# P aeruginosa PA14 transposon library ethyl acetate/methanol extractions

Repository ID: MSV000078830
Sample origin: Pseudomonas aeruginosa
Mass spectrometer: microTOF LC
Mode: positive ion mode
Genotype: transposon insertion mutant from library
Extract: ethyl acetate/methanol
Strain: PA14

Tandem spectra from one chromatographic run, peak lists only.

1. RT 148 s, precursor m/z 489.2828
70.0660 13
136.0776 31
183.1530 49
211.1486 67
233.1315 100
234.1356 17
245.1273 18
261.1271 71
263.1472 16
279.1365 44

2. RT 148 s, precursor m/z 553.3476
183.1524 14
211.1467 18
212.1081 45
229.1580 100
239.1439 9
308.1629 9
309.1500 19
325.1920 19
343.1989 11
440.2523 27

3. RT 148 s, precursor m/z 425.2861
70.0651 10
86.0972 9
116.0734 22
169.1355 82
183.1519 67
197.1311 61
211.1482 100
215.1448 48
310.2183 13
312.1937 16

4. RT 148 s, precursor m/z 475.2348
70.0655 6
104.0541 3
171.0804 34
172.0821 4
174.0604 3
183.1513 7
219.0786 15
229.1588 100
230.1652 10
378.1743 7

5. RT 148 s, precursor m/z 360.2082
70.0672 14
86.0992 15
120.0821 9
181.0949 8
185.1068 8
201.1252 7
215.1415 13
217.1375 22
229.1577 100
230.1664 9

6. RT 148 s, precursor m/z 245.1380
70.0620 13
103.0553 19
112.0294 9
120.0852 27
153.0610 7
154.0770 100
155.0749 11
172.1129 25
181.0928 9
217.1549 7

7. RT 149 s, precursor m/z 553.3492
183.1524 13
211.1466 18
212.1064 43
229.1587 100
230.1616 12
309.1489 19
325.1909 19
326.1799 11
343.2002 12
440.2537 20

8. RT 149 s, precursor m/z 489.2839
116.0725 17
136.0773 37
183.1522 58
211.1470 69
233.1313 100
234.1328 16
261.1272 57
263.1422 14
279.1369 43
374.2069 13

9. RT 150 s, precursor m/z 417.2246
116.0743 14
120.0872 11
127.0884 69
155.0853 100
156.0802 10
161.0759 10
217.1328 7
263.1415 8
302.1549 9
303.1432 7

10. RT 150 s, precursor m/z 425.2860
70.0667 15
98.0638 18
169.1368 55
183.1516 67
197.1270 36
211.1457 100
213.0868 12
215.1405 21
289.0150 13
334.1186 12

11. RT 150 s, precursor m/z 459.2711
70.0678 11
167.1189 6
169.1360 44
195.1148 7
197.1316 24
229.1561 4
263.1426 100
264.1469 22
360.1944 78
361.1956 24

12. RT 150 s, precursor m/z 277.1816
70.0683 33
86.0990 93
167.0849 100
183.1554 51
184.1135 24
195.0796 75
211.1487 30
212.1041 89
229.1581 28
239.1389 24

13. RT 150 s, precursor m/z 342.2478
70.0690 20
86.0943 8
116.0792 8
129.1021 9
183.1538 14
197.1680 13
198.1329 10
213.0641 8
229.1584 100
230.1610 17

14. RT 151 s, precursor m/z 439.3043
70.0678 6
86.0977 8
98.0609 6
183.1520 36
184.1544 4
211.1478 28
229.1576 100
230.1602 11
326.2106 66
327.2110 7

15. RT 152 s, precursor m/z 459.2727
70.0656 9
72.0798 5
169.1366 40
195.1193 7
197.1310 21
229.1540 7
263.1430 100
264.1429 14
360.1949 92
361.1942 13

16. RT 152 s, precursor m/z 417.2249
70.0664 12
116.0748 11
120.0836 12
127.0887 55
128.0923 8
155.0845 100
217.1385 12
245.1329 9
263.1406 17
274.1534 10

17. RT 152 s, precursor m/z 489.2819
120.0839 12
136.0793 24
183.1513 16
211.1480 14
217.1401 14
229.1570 26
245.1307 100
246.1393 22
263.1411 21
279.1271 12

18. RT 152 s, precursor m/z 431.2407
116.0732 22
141.1036 57
167.0845 21
169.0997 100
217.1368 57
218.1420 22
244.1681 42
245.1348 45
246.1345 17
263.1415 16

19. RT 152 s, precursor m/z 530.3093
120.0830 9
127.0912 24
155.0837 22
229.1556 100
245.1317 10
284.1378 8
286.1824 19
302.1486 10
376.2242 9
383.2261 7

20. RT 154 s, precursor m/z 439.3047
70.0660 9
86.0974 7
98.0627 7
183.1525 32
195.1156 6
211.1471 28
229.1577 100
230.1590 11
326.2111 77
327.2142 10

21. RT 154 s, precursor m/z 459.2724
70.0686 6
98.0614 4
169.1360 37
195.1131 5
197.1313 24
263.1411 100
264.1461 14
348.1893 4
360.1951 69
361.1938 16

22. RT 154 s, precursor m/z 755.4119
184.1099 8
212.1066 73
213.1099 9
229.1584 100
230.1610 13
309.1503 8
316.1534 10
343.1984 11
440.2510 81
441.2506 18

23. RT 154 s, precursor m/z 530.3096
120.0877 10
127.0886 19
155.0849 19
217.1358 15
229.1577 100
230.1617 9
240.1772 11
245.1326 16
284.1378 9
383.2386 15

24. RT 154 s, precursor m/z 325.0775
101.0334 10
128.0539 19
137.0120 12
146.0324 21
160.0339 8
172.0436 32
180.0538 19
190.0342 100
192.0339 10
197.0933 9

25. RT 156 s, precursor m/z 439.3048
70.0666 13
86.0985 11
116.0729 8
183.1515 53
184.1555 8
211.1472 51
229.1578 100
230.1610 12
326.2112 78
327.2118 16

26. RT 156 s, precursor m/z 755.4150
167.0852 8
184.1099 11
212.1061 85
229.1578 100
230.1605 14
309.1511 8
316.1546 9
440.2537 72
441.2527 16
527.2460 9

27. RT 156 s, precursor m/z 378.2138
70.0652 48
86.0968 75
157.0641 65
167.0827 63
175.0746 44
184.1094 45
195.0775 39
212.1032 70
229.1589 100
309.1459 46

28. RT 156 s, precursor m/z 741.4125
155.0824 55
217.1353 29
230.1164 100
252.1345 23
337.2249 43
365.2185 42
484.2952 52
512.2863 63
513.2845 32
594.3247 22

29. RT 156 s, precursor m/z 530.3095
70.0650 11
127.0873 17
155.0830 17
183.1517 7
217.1415 7
229.1573 100
230.1603 9
245.1277 7
286.1782 23
383.2334 17

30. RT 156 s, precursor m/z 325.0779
118.0444 7
120.0472 7
146.0286 40
152.0643 7
172.0449 46
173.0471 12
178.0315 12
179.0567 7
180.0456 7
190.0337 100

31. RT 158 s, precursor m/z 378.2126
112.0898 12
120.0829 18
121.0830 15
150.1135 10
175.0789 11
229.1563 100
230.1586 17
263.1395 13
318.1765 12
326.1572 12

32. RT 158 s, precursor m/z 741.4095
183.1513 47
230.1128 100
245.1311 32
337.2261 61
365.2195 56
484.2895 84
485.3017 46
512.2865 90
513.2877 38
741.4008 70

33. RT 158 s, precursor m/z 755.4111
167.0820 19
183.1469 20
203.0706 21
211.1514 19
212.1051 71
229.1590 100
230.1547 24
244.1316 23
439.3005 22
440.2492 76

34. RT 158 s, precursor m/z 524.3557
169.1354 100
170.1424 13
185.1702 24
197.1310 71
211.1449 23
215.1402 19
229.1628 19
310.2177 16
312.1976 22
326.2057 13

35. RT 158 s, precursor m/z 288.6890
86.1006 7
110.0732 100
116.0739 32
178.1377 43
183.1568 7
189.1045 7
223.1570 69
224.1579 9
233.1371 9
251.1562 23

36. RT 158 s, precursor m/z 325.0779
86.1006 12
101.0313 10
144.0526 15
146.0289 65
160.0499 10
172.0433 36
190.0332 100
191.0377 16
192.0519 11
244.1645 10

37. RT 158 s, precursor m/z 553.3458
200.1406 4
201.1257 6
211.1406 9
212.1102 9
213.0908 4
229.1575 65
230.1638 5
325.1876 6
326.2088 100
327.2140 19

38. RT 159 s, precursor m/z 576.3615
110.0735 44
178.1377 69
183.1530 64
206.1261 21
211.1454 63
223.1573 100
229.1528 37
251.1542 91
252.1619 20
326.2105 36

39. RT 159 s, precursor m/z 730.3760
129.1058 7
167.0835 7
209.1266 8
217.1394 19
226.1572 15
244.1688 100
245.1643 11
340.1327 16
459.2090 6
488.2855 9

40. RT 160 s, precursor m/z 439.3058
70.0666 9
86.0982 9
98.0616 6
116.0735 16
183.1524 87
184.1559 8
211.1477 100
212.1513 13
229.1578 30
326.2107 13

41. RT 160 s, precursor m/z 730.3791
147.1148 12
167.0866 5
217.1367 23
226.1586 15
244.1688 100
245.1686 10
340.1354 22
341.1373 5
391.2351 10
488.2861 17

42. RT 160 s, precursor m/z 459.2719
70.0661 10
167.1251 8
169.1373 34
195.1147 8
197.1331 20
263.1419 100
264.1451 16
360.1937 73
361.1973 25
364.2285 10

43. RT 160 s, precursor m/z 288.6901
70.0650 9
86.0965 6
95.0637 5
110.0736 100
116.0718 21
178.1382 60
223.1579 63
224.1535 8
235.1269 5
251.1544 26

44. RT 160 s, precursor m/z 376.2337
70.0646 13
120.0834 32
171.0044 5
174.1358 5
213.1663 5
217.1383 18
229.1569 100
230.1571 13
245.1718 5
263.1320 8

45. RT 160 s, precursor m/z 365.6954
120.0851 22
122.0656 17
130.0838 13
147.1178 31
167.0848 100
168.0913 19
217.1365 54
226.1584 20
244.1679 70
245.1693 17

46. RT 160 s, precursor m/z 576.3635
110.0750 33
178.1375 26
183.1509 51
211.1456 61
223.1583 100
224.1600 16
229.1572 28
251.1552 90
326.2111 21
461.2851 14

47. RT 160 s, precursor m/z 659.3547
169.1015 42
199.1080 10
227.1053 30
229.1201 14
245.1241 12
247.1364 8
316.1682 13
344.1840 100
345.1850 12
491.2537 18

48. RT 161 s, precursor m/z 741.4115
155.0847 35
183.1544 29
230.1164 100
240.1761 24
252.1333 25
337.2256 28
365.2180 28
484.2941 35
512.2855 65
513.2870 35

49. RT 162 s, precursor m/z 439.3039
70.0660 10
86.0976 12
116.0721 18
183.1526 93
184.1537 13
211.1470 100
212.1494 11
229.1583 24
324.2313 8
326.2097 18

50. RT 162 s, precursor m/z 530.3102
120.0842 15
127.0905 11
155.0842 32
217.1379 14
229.1570 100
230.1590 9
245.1303 10
286.1778 18
383.2301 20
384.2289 6

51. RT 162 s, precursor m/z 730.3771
147.1122 17
167.0840 7
217.1351 24
218.1411 11
226.1543 21
244.1698 100
340.1288 15
401.2167 8
459.2090 7
488.2909 26

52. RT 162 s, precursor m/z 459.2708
70.0696 23
98.0624 6
169.1363 46
187.0941 5
195.1136 6
197.1337 21
263.1437 100
264.1439 11
360.1951 57
361.1969 11

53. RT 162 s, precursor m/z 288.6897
70.0663 9
95.0566 8
110.0737 81
112.0831 6
116.0731 15
178.1367 100
179.1388 7
206.1308 8
223.1574 51
251.1568 24

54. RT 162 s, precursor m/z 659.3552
141.1065 12
169.1002 32
199.1106 19
227.1065 39
229.1210 11
245.1291 8
316.1675 8
344.1844 100
345.1865 13
491.2513 12

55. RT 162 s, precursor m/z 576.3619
110.0742 39
116.0723 13
178.1369 26
183.1528 53
211.1469 78
223.1590 97
229.1558 18
251.1558 100
326.2075 43
461.2853 22

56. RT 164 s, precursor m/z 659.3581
141.1052 15
169.1003 37
199.1115 22
227.1065 41
229.1208 12
245.1287 9
316.1693 12
344.1850 100
345.1880 15
491.2497 11

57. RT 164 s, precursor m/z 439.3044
70.0656 9
86.0974 10
98.0644 6
116.0750 13
183.1524 89
184.1544 8
211.1472 100
229.1571 35
230.1655 8
326.2100 32

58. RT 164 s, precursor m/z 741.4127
155.0854 24
183.1510 25
217.1367 20
230.1175 100
252.1378 17
337.2259 41
365.2192 48
484.2947 42
512.2886 54
594.3269 20

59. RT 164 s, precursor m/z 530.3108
120.0822 9
127.0877 17
155.0836 30
183.1497 7
217.1365 9
229.1580 100
230.1605 6
245.1315 8
286.1790 16
383.2347 8

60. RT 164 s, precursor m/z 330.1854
70.0662 36
120.0849 25
141.1052 45
152.0913 34
169.1003 100
183.1183 32
217.1314 24
270.1622 43
298.1548 70
316.1694 27

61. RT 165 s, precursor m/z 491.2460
70.0679 27
116.0741 33
120.0837 71
201.1089 66
217.1357 97
229.1075 94
245.1301 100
263.1408 76
376.1743 97
377.1761 40

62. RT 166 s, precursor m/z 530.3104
120.0832 10
127.0902 15
155.0847 26
217.1355 8
229.1577 100
230.1616 7
245.1306 5
274.1571 5
286.1751 9
383.2342 8

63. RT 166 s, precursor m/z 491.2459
104.0552 33
120.0844 23
181.1000 24
201.1082 61
217.1367 100
229.1015 44
245.1304 96
263.1411 49
328.1670 19
376.1707 44

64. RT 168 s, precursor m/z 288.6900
70.0674 9
93.0451 6
95.0615 11
110.0735 100
111.0740 10
116.0718 12
178.1368 52
206.1325 9
223.1574 50
251.1544 22

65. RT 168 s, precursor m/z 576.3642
110.0743 28
116.0722 16
178.1340 22
183.1527 37
211.1475 62
223.1568 100
224.1573 13
229.1548 11
251.1529 69
326.2084 40

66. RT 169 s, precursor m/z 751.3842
136.0789 32
166.0871 34
169.1369 28
233.1339 62
261.1239 62
263.1425 100
264.1423 27
326.1729 62
489.2349 73
490.2414 27

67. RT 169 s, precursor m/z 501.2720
70.0666 22
183.0941 15
213.0883 24
217.1387 32
226.1156 16
230.1159 100
239.0919 13
252.1308 20
261.1285 29
337.2237 47

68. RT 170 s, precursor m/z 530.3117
120.0833 7
127.0886 18
155.0837 34
217.1360 7
229.1583 100
230.1590 10
284.1410 7
286.1779 10
302.1526 5
383.2303 10

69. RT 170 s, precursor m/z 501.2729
136.0808 23
155.0841 23
213.0931 35
229.1019 19
230.1165 100
233.1301 23
252.1307 21
261.1230 20
337.2240 29
365.2229 16

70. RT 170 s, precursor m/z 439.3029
70.0655 16
86.0985 18
183.1517 40
195.1141 11
211.1455 22
229.1575 100
230.1606 29
245.1218 8
326.2102 74
327.2135 13

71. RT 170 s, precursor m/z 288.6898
70.0640 14
72.0799 8
110.0724 64
111.0733 13
116.0740 13
153.1037 10
170.0638 9
178.1386 48
223.1562 100
251.1633 16

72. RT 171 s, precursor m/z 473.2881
70.0649 15
183.1483 17
197.1292 8
217.1371 64
229.1583 100
230.1626 19
245.1318 8
247.0484 11
263.1431 21
360.1932 10

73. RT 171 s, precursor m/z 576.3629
183.1491 37
211.1452 64
212.1564 23
217.1372 18
223.1568 100
229.1578 59
230.1591 21
251.1531 73
313.1375 14
326.2091 89

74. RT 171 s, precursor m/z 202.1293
130.0639 10
131.0720 3
158.0632 9
159.0708 100
160.0753 23
161.0816 6
172.0771 7
184.0724 3
185.0833 4
202.1260 62

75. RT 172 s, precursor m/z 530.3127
70.0669 3
120.0838 6
127.0900 26
155.0841 39
183.1515 5
229.1586 100
230.1614 14
274.1572 4
284.1413 9
302.1515 5

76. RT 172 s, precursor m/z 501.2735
155.0848 27
183.1512 35
213.0879 25
217.1370 24
230.1148 100
233.1319 24
245.1315 22
261.1227 23
337.2241 46
408.1977 15

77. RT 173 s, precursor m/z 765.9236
155.0843 14
183.1518 5
229.1576 100
230.1538 10
302.1534 8
337.2255 9
365.2204 7
376.2265 6
530.2997 13
594.3226 9

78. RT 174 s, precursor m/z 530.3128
70.0666 5
127.0889 33
155.0838 39
183.1519 4
217.1368 4
229.1586 100
230.1603 15
274.1559 5
284.1412 8
302.1514 6

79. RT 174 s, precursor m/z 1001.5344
183.1534 17
230.1176 71
245.1293 23
252.1348 41
261.1265 21
337.2242 100
338.2315 24
365.2186 82
594.3229 52
595.3260 19

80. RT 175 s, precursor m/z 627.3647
127.0890 18
155.0831 25
229.1560 100
245.1280 18
286.1794 23
337.2280 15
365.2261 26
383.2290 97
384.2332 24
530.2884 15

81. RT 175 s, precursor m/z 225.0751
152.0530 7
170.0634 4
171.0573 4
179.0622 100
180.0614 6
181.0720 4
197.0710 12
207.0566 34
208.0616 11

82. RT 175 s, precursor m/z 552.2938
126.0564 13
167.1501 11
173.0940 12
183.1464 17
211.1488 34
229.1571 100
230.1543 14
244.1339 13
372.1587 10
382.1710 11

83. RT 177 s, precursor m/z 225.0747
152.0505 6
153.0544 10
171.0573 9
179.0626 100
180.0647 46
181.0751 4
197.0729 12
207.0576 46
208.0598 7
225.0726 14

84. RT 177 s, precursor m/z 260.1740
147.0756 46
157.0882 26
159.0676 48
160.0718 28
162.0559 24
172.0778 26
175.0661 100
176.0670 65
199.0937 26
242.1593 47

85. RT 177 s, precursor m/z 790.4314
120.0868 13
229.1536 77
233.1313 25
252.1349 15
261.1260 24
286.1792 18
383.2318 100
384.2303 13
391.1740 9
530.3010 24

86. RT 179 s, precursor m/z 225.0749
152.0505 6
153.0486 4
170.0663 4
171.0632 5
179.0625 100
180.0681 13
181.0785 5
197.0717 5
207.0583 24
208.0654 4

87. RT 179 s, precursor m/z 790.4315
155.0840 17
229.1590 53
230.1616 12
233.1287 27
261.1253 24
286.1813 26
383.2319 100
384.2354 21
530.2979 15
790.4228 30

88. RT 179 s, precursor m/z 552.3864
183.1502 47
197.1319 10
211.1467 74
212.1491 15
229.1566 100
230.1719 10
306.2104 10
324.2253 10
384.1563 10
552.3839 10

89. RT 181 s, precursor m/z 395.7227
70.0666 58
120.0825 42
136.0800 63
155.0842 25
217.1355 100
229.1584 32
233.1319 61
245.1302 99
261.1256 79
318.1524 25

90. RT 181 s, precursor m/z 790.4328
155.0838 13
229.1577 54
230.1612 9
233.1337 17
245.1314 6
261.1249 20
286.1812 21
383.2313 100
384.2344 19
530.3032 13

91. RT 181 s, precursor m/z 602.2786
116.0771 11
167.0857 14
217.1367 100
218.1345 14
229.1643 16
245.1300 44
257.1039 16
263.1391 11
340.1326 56
360.1934 24

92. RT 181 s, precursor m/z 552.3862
70.0665 7
98.0637 4
183.1524 31
184.1533 5
211.1447 46
212.1439 6
229.1583 100
230.1602 11
324.2263 12
342.2429 7

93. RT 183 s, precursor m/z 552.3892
70.0666 4
183.1523 21
211.1456 37
212.1517 5
229.1572 100
230.1618 10
255.1718 4
324.2297 7
342.2344 5
439.2867 4

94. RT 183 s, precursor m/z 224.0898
152.0516 11
153.0481 9
170.0633 11
171.0570 7
179.0619 100
180.0640 27
197.0743 7
207.0579 54
208.0594 8
224.0882 12

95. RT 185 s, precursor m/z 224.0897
152.0523 10
171.0580 4
179.0618 100
180.0684 12
181.0796 5
197.0763 12
207.0567 51
208.0605 9
224.0874 8

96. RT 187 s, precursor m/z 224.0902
152.0487 10
153.0483 7
170.0629 5
171.0556 5
179.0624 100
180.0653 13
181.0773 11
197.0749 8
207.0584 45
208.0645 8

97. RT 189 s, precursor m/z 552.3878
70.0648 11
183.1514 15
211.1457 42
229.1567 100
230.1615 14
324.2325 12
343.8222 7
421.2798 16
482.3589 7
518.9194 7

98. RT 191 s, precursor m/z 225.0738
120.0432 4
152.0528 10
159.0675 5
171.0565 8
178.0401 5
179.0629 100
180.0654 26
197.0777 9
207.0581 30
208.0629 8

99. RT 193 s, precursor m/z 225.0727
120.0481 10
130.0407 11
152.0538 26
170.0602 10
178.0351 47
179.0610 100
180.0654 17
197.0749 20
207.0569 44
208.0621 11

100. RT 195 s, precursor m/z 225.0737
129.0492 9
151.0442 4
152.0454 6
153.0431 4
178.0323 9
179.0622 100
180.0627 21
197.0790 7
207.0564 36
208.0621 7
